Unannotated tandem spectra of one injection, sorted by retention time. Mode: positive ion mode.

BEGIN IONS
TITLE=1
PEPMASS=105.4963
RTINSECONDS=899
79.0028 32
80.0240 17
85.9620 27
87.0018 61
87.9703 27
90.0193 28
90.9472 100
95.9514 18
96.9861 24
97.9528 24
97.9851 26
99.9508 22
101.9533 13
103.0171 22
103.9465 22
END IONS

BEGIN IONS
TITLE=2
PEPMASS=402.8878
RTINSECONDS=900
134.9566 30
150.9499 13
152.9672 21
172.8671 14
178.9471 26
190.8710 12
196.9559 29
208.8780 13
219.8764 11
224.8963 13
226.8939 54
246.8676 13
264.8722 19
282.8798 47
324.8756 41
334.8020 14
336.8113 16
340.8891 16
342.8860 100
344.8805 12
354.8161 22
381.7990 18
END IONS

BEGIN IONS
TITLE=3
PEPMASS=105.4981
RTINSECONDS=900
85.0085 67
85.9442 76
87.0043 59
89.9392 63
89.9609 53
90.9481 76
91.9561 55
93.9557 100
94.0146 55
95.8998 78
96.0124 65
99.9499 45
103.0166 82
END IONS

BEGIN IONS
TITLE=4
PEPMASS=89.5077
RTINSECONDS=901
74.9389 4
76.9350 6
78.0006 8
81.9378 2
82.9976 3
86.0096 6
87.0056 100
88.0027 4
END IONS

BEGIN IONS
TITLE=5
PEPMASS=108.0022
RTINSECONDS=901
77.0018 3
78.0002 7
82.9991 2
86.0081 16
87.0060 100
90.9488 5
95.0132 11
96.0105 56
97.9524 3
99.9496 15
100.9488 2
105.0167 5
END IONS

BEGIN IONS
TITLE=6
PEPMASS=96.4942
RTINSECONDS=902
78.0004 9
81.9390 4
86.0084 26
87.0056 100
88.9546 4
90.9489 33
END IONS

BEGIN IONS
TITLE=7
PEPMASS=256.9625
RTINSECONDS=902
79.0230 15
102.9480 8
120.9444 7
132.9638 20
134.9574 45
150.9536 13
152.9686 37
172.9885 8
178.9487 39
179.9501 14
180.9421 7
186.9444 9
196.0062 9
196.9592 100
198.9628 13
211.8921 8
214.9829 8
233.9082 13
235.0251 8
235.9132 11
244.8772 8
255.1508 14
END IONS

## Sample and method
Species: Mus musculus
Instrument: maXis
Title: CalTech murine model autism study
Tags: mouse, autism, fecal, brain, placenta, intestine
